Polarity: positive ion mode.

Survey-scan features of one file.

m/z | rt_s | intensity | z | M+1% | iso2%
113.965 | 254 | 5.2e1 | - | - | -
141.967 | 254 | 3.7e1 | - | - | -
130.969 | 254 | 3.7e1 | - | - | -
112.018 | 254 | 1.3e1 | - | - | -
362.116 | 255 | 1.3e1 | - | - | -
623.176 | 256 | 1.7e1 | - | - | -
159.972 | 256 | 1.2e1 | - | - | -
1211.335 | 256 | 1.1e2 | - | - | -
341.159 | 256 | 1.1e1 | - | - | -
1215.270 | 256 | 9.0e0 | - | - | -
1836.285 | 257 | 7.0e1 | - | - | -
553.305 | 257 | 4.0e1 | - | - | -
653.093 | 257 | 3.0e1 | - | - | -
650.100 | 258 | 6.2e1 | - | - | -
651.084 | 258 | 6.0e1 | - | - | -
945.150 | 259 | 1.7e1 | - | - | -
483.231 | 259 | 2.0e1 | - | - | -
627.176 | 259 | 1.5e1 | - | - | -
154.995 | 259 | 1.3e1 | - | - | -
649.576 | 259 | 1.0e1 | - | - | -
609.304 | 260 | 3.8e1 | - | - | -
156.985 | 260 | 1.3e1 | - | - | -
113.968 | 261 | 5.0e1 | - | - | -
128.957 | 261 | 4.6e1 | - | - | -
111.983 | 261 | 2.1e1 | - | - | -
158.967 | 261 | 7.7e1 | - | - | -
111.019 | 262 | 3.1e1 | - | - | -
112.019 | 262 | 1.2e1 | - | - | -
741.214 | 262 | 8.6e1 | - | - | -
105.034 | 263 | 7.3e1 | - | - | -
141.966 | 263 | 3.3e1 | - | - | -
115.968 | 263 | 1.2e1 | - | - | -
813.154 | 263 | 2.6e1 | - | - | -
720.128 | 264 | 1.3e1 | - | - | -
1249.368 | 265 | 1.1e2 | - | - | -
1465.297 | 265 | 5.3e1 | - | - | -
819.209 | 265 | 9.1e1 | - | - | -
680.113 | 265 | 5.3e1 | - | - | -
657.178 | 265 | 3.7e1 | - | - | -
841.168 | 265 | 2.9e1 | - | - | -
219.108 | 266 | 7.4e1 | - | - | -
804.418 | 266 | 3.1e1 | - | - | -
580.180 | 267 | 4.7e1 | - | - | -
130.970 | 267 | 5.3e1 | - | - | -
496.228 | 268 | 7.4e1 | - | - | -
611.185 | 268 | 6.6e1 | - | - | -
346.242 | 268 | 3.4e1 | - | - | -
155.038 | 268 | 1.9e1 | - | - | -
519.174 | 268 | 6.9e0 | - | - | -
605.253 | 268 | 1.4e1 | - | - | -
802.302 | 270 | 3.0e1 | - | - | -
678.116 | 270 | 1.9e1 | - | - | -
598.167 | 271 | 1.5e1 | - | - | -
682.160 | 271 | 7.5e1 | - | - | -
716.153 | 272 | 4.2e1 | - | - | -
139.017 | 272 | 7.1e0 | - | - | -
141.964 | 272 | 4.2e1 | - | - | -
637.208 | 273 | 3.3e1 | - | - | -
461.755 | 274 | 6.4e1 | - | - | -
184.989 | 274 | 7.9e0 | - | - | -
128.957 | 275 | 5.1e1 | - | - | -
113.967 | 276 | 5.9e1 | - | - | -
112.019 | 276 | 2.2e1 | - | - | -
115.965 | 276 | 1.9e1 | - | - | -
163.138 | 278 | 8.0e1 | - | - | -
233.087 | 278 | 7.8e1 | - | - | -
193.092 | 278 | 5.8e1 | - | - | -
669.173 | 279 | 1.1e2 | - | - | -
137.064 | 279 | 8.7e1 | - | - | -
594.171 | 279 | 5.1e1 | - | - | -
359.147 | 279 | 4.4e1 | - | - | -
802.338 | 279 | 7.0e0 | - | - | -
577.170 | 280 | 6.6e1 | - | - | -
578.157 | 280 | 2.3e1 | - | - | -
114.076 | 280 | 1.1e1 | - | - | -
609.193 | 281 | 9.3e1 | - | - | -
545.201 | 281 | 3.7e1 | - | - | -
626.195 | 281 | 3.4e1 | - | - | -
141.962 | 282 | 4.5e1 | - | - | -
113.964 | 283 | 5.2e1 | - | - | -
371.172 | 284 | 1.9e1 | - | - | -
655.185 | 285 | 9.5e1 | - | - | -
344.269 | 285 | 5.4e1 | - | - | -
130.969 | 285 | 5.3e1 | - | - | -
141.965 | 286 | 5.5e1 | - | - | -
799.345 | 286 | 7.1e0 | - | - | -
158.967 | 287 | 9.5e1 | - | - | -
111.020 | 287 | 4.3e1 | - | - | -
408.199 | 288 | 2.4e1 | - | - | -
579.205 | 288 | 1.7e1 | - | - | -
110.020 | 288 | 1.3e1 | - | - | -
128.954 | 288 | 5.5e1 | - | - | -
114.973 | 288 | 1.3e1 | - | - | -
115.973 | 289 | 1.3e1 | - | - | -
139.991 | 289 | 8.0e0 | - | - | -
165.059 | 290 | 5.7e1 | - | - | -
678.112 | 290 | 4.1e1 | - | - | -
695.305 | 290 | 1.8e1 | - | - | -
840.139 | 291 | 2.1e1 | - | - | -
833.229 | 291 | 4.7e1 | - | - | -
177.059 | 292 | 7.7e1 | - | - | -
784.688 | 292 | 1.3e1 | - | - | -
1564.310 | 292 | 7.0e1 | - | - | -
772.626 | 293 | 5.8e1 | - | - | -
648.088 | 293 | 5.4e1 | - | - | -
1596.319 | 293 | 4.9e1 | - | - | -
663.345 | 293 | 1.3e1 | - | - | -
341.153 | 294 | 2.6e1 | - | - | -
947.323 | 294 | 1.9e1 | - | - | -
595.174 | 295 | 8.4e1 | - | - | -
114.076 | 295 | 7.5e0 | - | - | -
577.157 | 295 | 8.5e1 | - | - | -
463.133 | 295 | 5.5e1 | - | - | -
706.293 | 295 | 2.4e1 | - | - | -
110.022 | 296 | 1.4e1 | - | - | -
172.005 | 297 | 9.6e0 | - | - | -
207.075 | 297 | 5.0e1 | - | - | -
141.966 | 297 | 4.3e1 | - | - | -
114.974 | 297 | 1.5e1 | - | - | -
595.173 | 299 | 1.1e2 | - | - | -
577.165 | 299 | 1.0e2 | - | - | -
700.197 | 299 | 5.7e1 | - | - | -
659.212 | 299 | 1.4e1 | - | - | -
624.279 | 300 | 3.9e1 | - | - | -
625.149 | 300 | 2.2e1 | - | - | -
597.170 | 301 | 1.3e1 | - | - | -
186.956 | 301 | 3.6e1 | - | - | -
638.195 | 302 | 6.4e1 | - | - | -
112.020 | 302 | 1.5e1 | - | - | -
493.134 | 302 | 6.1e1 | - | - | -
114.074 | 302 | 9.2e0 | - | - | -
656.193 | 303 | 4.4e1 | - | - | -
307.107 | 306 | 6.5e1 | - | - | -
177.056 | 306 | 2.1e1 | - | - | -
145.055 | 306 | 2.7e1 | - | - | -
627.189 | 307 | 6.0e1 | - | - | -
115.973 | 307 | 1.8e1 | - | - | -
787.200 | 308 | 6.1e1 | - | - | -
803.231 | 310 | 5.2e1 | - | - | -
130.970 | 311 | 5.9e1 | - | - | -
128.958 | 311 | 5.8e1 | - | - | -
139.992 | 311 | 1.4e1 | - | - | -
113.967 | 312 | 7.0e1 | - | - | -
433.120 | 312 | 6.1e1 | - | - | -
748.263 | 312 | 1.3e1 | - | - | -
813.128 | 313 | 7.5e0 | - | - | -
552.254 | 314 | 1.6e1 | - | - | -
371.211 | 314 | 4.3e1 | - | - | -
743.266 | 314 | 3.2e1 | - | - | -
141.963 | 315 | 4.2e1 | - | - | -
186.960 | 315 | 2.9e1 | - | - | -
843.146 | 316 | 1.0e1 | - | - | -
876.123 | 318 | 2.0e1 | - | - | -
999.256 | 318 | 1.8e1 | - | - | -
588.078 | 318 | 7.8e1 | - | - | -
522.255 | 318 | 7.6e1 | - | - | -
525.134 | 318 | 5.9e1 | - | - | -
508.126 | 319 | 3.1e1 | - | - | -
117.935 | 319 | 8.1e0 | - | - | -
469.053 | 319 | 3.1e1 | - | - | -
565.177 | 319 | 2.4e1 | - | - | -
916.303 | 320 | 9.1e0 | - | - | -
416.262 | 320 | 3.8e1 | - | - | -
394.193 | 320 | 3.2e1 | - | - | -
845.222 | 321 | 6.6e1 | - | - | -
424.126 | 321 | 4.9e1 | - | - | -
149.140 | 321 | 3.6e1 | - | - | -
1187.468 | 322 | 2.0e1 | - | - | -
110.020 | 323 | 1.7e1 | - | - | -
100.507 | 323 | 1.0e1 | - | - | -
520.245 | 324 | 9.8e1 | - | - | -
115.968 | 324 | 1.8e1 | - | - | -
177.059 | 325 | 9.1e0 | - | - | -
890.844 | 325 | 6.3e1 | - | - | -
891.099 | 326 | 5.6e1 | - | - | -
259.114 | 326 | 1.7e1 | - | - | -
113.967 | 326 | 6.4e1 | - | - | -
1186.416 | 326 | 1.1e1 | - | - | -
186.964 | 327 | 3.6e1 | - | - | -
771.259 | 327 | 5.8e1 | - | - | -
114.972 | 327 | 1.5e1 | - | - | -
588.087 | 327 | 7.4e0 | - | - | -
890.589 | 328 | 6.3e1 | - | - | -
149.021 | 328 | 1.6e1 | - | - | -
969.331 | 329 | 1.0e1 | - | - | -
805.241 | 329 | 1.8e1 | - | - | -
113.970 | 330 | 6.5e1 | - | - | -
331.089 | 331 | 1.1e2 | - | - | -
771.222 | 331 | 6.3e1 | - | - | -
714.256 | 331 | 4.0e1 | - | - | -
491.122 | 332 | 5.5e1 | - | - | -
141.965 | 333 | 4.8e1 | - | - | -
677.237 | 333 | 1.3e1 | - | - | -
890.884 | 334 | 3.8e1 | - | - | -
139.987 | 334 | 1.2e1 | - | - | -
895.266 | 334 | 8.1e0 | - | - | -
667.218 | 335 | 3.9e1 | - | - | -
130.973 | 335 | 6.3e1 | - | - | -
891.089 | 336 | 4.0e1 | - | - | -
111.020 | 337 | 6.2e1 | - | - | -
143.962 | 337 | 6.5e0 | - | - | -
494.151 | 338 | 3.4e1 | - | - | -
141.961 | 339 | 3.7e1 | - | - | -
177.060 | 339 | 1.1e1 | - | - | -
102.091 | 339 | 1.0e1 | - | - | -
772.274 | 340 | 6.6e1 | - | - | -
169.989 | 340 | 1.7e1 | - | - | -
741.211 | 341 | 5.0e1 | - | - | -
113.969 | 343 | 6.6e1 | - | - | -
130.969 | 343 | 6.5e1 | - | - | -
114.972 | 343 | 1.6e1 | - | - | -
112.016 | 343 | 2.6e1 | - | - | -
773.271 | 344 | 9.5e1 | - | - | -
128.955 | 345 | 6.5e1 | - | - | -
772.239 | 345 | 6.8e1 | - | - | -
141.964 | 345 | 6.2e1 | - | - | -
186.961 | 346 | 3.6e1 | - | - | -
213.158 | 346 | 9.5e1 | - | - | -
331.085 | 348 | 1.0e2 | - | - | -
493.137 | 348 | 2.6e1 | - | - | -
111.986 | 349 | 2.4e1 | - | - | -
171.998 | 349 | 1.6e1 | - | - | -
156.974 | 349 | 1.1e1 | - | - | -
982.820 | 349 | 5.9e1 | - | - | -
429.151 | 349 | 2.5e1 | - | - | -
925.475 | 349 | 1.7e1 | - | - | -
100.509 | 349 | 1.4e1 | - | - | -
219.106 | 350 | 4.1e1 | - | - | -
113.967 | 352 | 8.5e1 | - | - | -
110.018 | 352 | 2.0e1 | - | - | -
237.960 | 354 | 6.2e1 | - | - | -
139.040 | 354 | 5.4e1 | - | - | -
925.273 | 356 | 2.8e1 | - | - | -
1484.672 | 356 | 1.5e1 | - | - | -
1707.529 | 357 | 6.3e1 | - | - | -
141.960 | 357 | 3.7e1 | - | - | -
112.021 | 357 | 2.6e1 | - | - | -
1473.349 | 357 | 2.2e1 | - | - | -
745.217 | 359 | 8.2e1 | - | - | -
128.958 | 359 | 6.3e1 | - | - | -
186.956 | 359 | 3.0e1 | - | - | -
110.014 | 360 | 2.1e1 | - | - | -
111.983 | 361 | 2.0e1 | - | - | -
115.968 | 361 | 1.5e1 | - | - | -
925.381 | 361 | 1.4e1 | - | - | -
469.121 | 362 | 7.7e1 | - | - | -
112.966 | 362 | 1.4e1 | - | - | -
141.967 | 363 | 5.5e1 | - | - | -
186.967 | 363 | 4.2e1 | - | - | -
775.227 | 364 | 1.2e2 | - | - | -
112.016 | 365 | 3.2e1 | - | - | -
114.972 | 365 | 1.9e1 | - | - | -
110.023 | 365 | 1.5e1 | - | - | -
111.974 | 365 | 1.1e1 | - | - | -
112.021 | 365 | 2.1e1 | - | - | -
690.228 | 367 | 9.4e1 | - | - | -
115.970 | 367 | 1.7e1 | - | - | -
130.971 | 371 | 7.9e1 | - | - | -
1491.145 | 371 | 1.6e1 | - | - | -
1496.210 | 371 | 1.0e1 | - | - | -
186.961 | 372 | 4.1e1 | - | - | -
570.332 | 373 | 1.8e1 | - | - | -
115.963 | 373 | 1.6e1 | - | - | -
141.964 | 374 | 5.4e1 | - | - | -
115.075 | 374 | 3.4e1 | - | - | -
659.199 | 374 | 4.6e1 | - | - | -
110.019 | 374 | 2.6e1 | - | - | -
100.513 | 378 | 1.8e1 | - | - | -
1124.364 | 378 | 5.6e0 | - | - | -
399.204 | 379 | 1.1e2 | - | - | -
1461.047 | 379 | 1.3e1 | - | - | -
1469.699 | 379 | 1.2e1 | - | - | -
430.137 | 379 | 9.4e1 | - | - | -
179.148 | 379 | 5.7e1 | - | - | -
161.139 | 379 | 3.8e1 | - | - | -
257.229 | 379 | 3.1e1 | - | - | -
394.260 | 379 | 1.7e1 | - | - | -
669.185 | 381 | 8.1e1 | - | - | -
476.127 | 381 | 1.4e1 | - | - | -
479.160 | 382 | 2.9e1 | - | - | -
442.270 | 382 | 9.0e1 | - | - | -
111.987 | 383 | 2.3e1 | - | - | -
113.011 | 384 | 5.1e0 | - | - | -
600.341 | 384 | 5.5e1 | - | - | -
171.998 | 384 | 2.1e1 | - | - | -
100.506 | 384 | 1.8e1 | - | - | -
281.230 | 385 | 5.2e1 | - | - | -
677.248 | 385 | 2.1e1 | - | - | -
110.021 | 385 | 2.0e1 | - | - | -
186.944 | 385 | 1.7e1 | - | - | -
1048.321 | 386 | 1.8e1 | - | - | -
112.018 | 387 | 3.5e1 | - | - | -
113.063 | 387 | 9.1e0 | - | - | -
729.214 | 388 | 1.0e2 | - | - | -
111.021 | 388 | 9.0e1 | - | - | -
419.102 | 388 | 8.2e1 | - | - | -
166.088 | 388 | 2.6e1 | - | - | -
141.963 | 389 | 5.3e1 | - | - | -
420.095 | 389 | 2.5e1 | - | - | -
904.302 | 389 | 6.8e0 | - | - | -
186.960 | 389 | 4.5e1 | - | - | -
102.032 | 389 | 7.1e0 | - | - | -
1462.399 | 390 | 2.2e1 | - | - | -
145.935 | 393 | 1.2e1 | - | - | -
113.968 | 394 | 7.4e1 | - | - | -
141.964 | 395 | 5.7e1 | - | - | -
112.021 | 396 | 3.5e1 | - | - | -
110.017 | 396 | 2.1e1 | - | - | -
100.509 | 396 | 1.9e1 | - | - | -
111.019 | 396 | 7.9e1 | - | - | -
111.022 | 397 | 8.1e1 | - | - | -
128.956 | 397 | 7.6e1 | - | - | -
567.329 | 397 | 5.0e1 | - | - | -
802.282 | 397 | 1.3e1 | - | - | -
549.311 | 398 | 1.1e2 | - | - | -
130.971 | 398 | 8.5e1 | - | - | -
315.240 | 398 | 6.3e1 | - | - | -
258.889 | 398 | 1.3e1 | - | - | -
115.965 | 399 | 1.9e1 | - | - | -
186.964 | 403 | 5.6e1 | - | - | -
169.980 | 403 | 1.9e1 | - | - | -
182.986 | 403 | 1.7e1 | - | - | -
154.994 | 404 | 2.2e1 | - | - | -
1463.757 | 404 | 2.0e1 | - | - | -
114.073 | 404 | 1.1e1 | - | - | -
111.020 | 404 | 8.5e1 | - | - | -
110.020 | 404 | 3.0e1 | - | - | -
111.517 | 405 | 1.0e1 | - | - | -
141.963 | 406 | 6.6e1 | - | - | -
100.507 | 406 | 1.8e1 | - | - | -
112.526 | 407 | 6.1e0 | - | - | -
114.990 | 408 | 7.5e0 | - | - | -
1316.110 | 408 | 5.1e0 | - | - | -
115.965 | 409 | 1.9e1 | - | - | -
114.970 | 411 | 1.3e1 | - | - | -
141.966 | 411 | 6.3e1 | - | - | -
186.964 | 413 | 5.1e1 | - | - | -
149.952 | 413 | 1.2e1 | - | - | -
1707.576 | 413 | 1.0e1 | - | - | -
100.508 | 414 | 2.1e1 | - | - | -
111.979 | 414 | 2.3e1 | - | - | -
112.018 | 415 | 4.5e1 | - | - | -
145.933 | 416 | 1.0e1 | - | - | -
156.964 | 418 | 1.2e1 | - | - | -
241.882 | 418 | 1.3e1 | - | - | -
869.287 | 419 | 1.5e1 | - | - | -
599.314 | 420 | 1.0e2 | 1 | 50 | -
557.165 | 420 | 4.9e1 | - | - | -
650.232 | 420 | 5.1e0 | - | - | -
130.972 | 420 | 7.1e1 | - | - | -
631.142 | 420 | 2.1e1 | - | - | -
112.015 | 421 | 3.8e1 | - | - | -
114.972 | 422 | 1.2e1 | - | - | -
176.983 | 423 | 9.1e0 | - | - | -
111.983 | 423 | 2.9e1 | - | - | -
137.964 | 423 | 5.1e0 | - | - | -
1462.133 | 424 | 3.4e1 | - | - | -
271.200 | 425 | 1.8e1 | - | - | -
114.976 | 425 | 1.1e1 | - | - | -
169.987 | 427 | 1.9e1 | - | - | -
102.095 | 427 | 7.1e0 | - | - | -
301.068 | 428 | 2.3e1 | - | - | -
714.395 | 429 | 9.2e1 | - | - | -
121.101 | 429 | 1.5e1 | - | - | -
346.259 | 429 | 7.9e1 | - | - | -
257.197 | 429 | 7.7e1 | - | - | -
505.351 | 429 | 5.7e1 | - | - | -
1094.495 | 429 | 2.6e1 | - | - | -
266.064 | 430 | 1.1e2 | - | - | -
385.161 | 430 | 8.2e1 | - | - | -
213.150 | 430 | 6.2e1 | - | - | -
133.106 | 430 | 5.1e1 | - | - | -
167.143 | 430 | 1.6e1 | - | - | -
112.965 | 430 | 1.4e1 | - | - | -
149.137 | 430 | 1.1e2 | - | - | -
186.966 | 433 | 4.8e1 | - | - | -
114.080 | 433 | 7.1e0 | - | - | -
110.020 | 434 | 3.0e1 | - | - | -
1468.807 | 434 | 8.1e0 | - | - | -
1139.014 | 436 | 7.2e0 | - | - | -
1704.468 | 436 | 6.1e0 | - | - | -
331.090 | 437 | 2.5e1 | - | - | -
303.892 | 437 | 1.1e1 | - | - | -
111.980 | 438 | 3.0e1 | - | - | -
1705.195 | 438 | 1.7e1 | - | - | -
140.996 | 438 | 1.0e1 | - | - | -
117.935 | 438 | 5.6e0 | - | - | -
127.963 | 438 | 4.1e0 | - | - | -
141.964 | 438 | 6.7e1 | - | - | -
186.961 | 438 | 5.7e1 | - | - | -
112.015 | 439 | 4.9e1 | - | - | -
145.943 | 439 | 1.9e1 | - | - | -
143.956 | 440 | 1.7e1 | - | - | -
143.966 | 440 | 1.6e1 | - | - | -
102.084 | 440 | 4.3e0 | - | - | -
241.870 | 441 | 9.1e0 | - | - | -
128.955 | 441 | 7.1e1 | - | - | -
171.996 | 441 | 2.5e1 | - | - | -
156.979 | 441 | 2.2e1 | - | - | -
100.508 | 443 | 2.4e1 | - | - | -
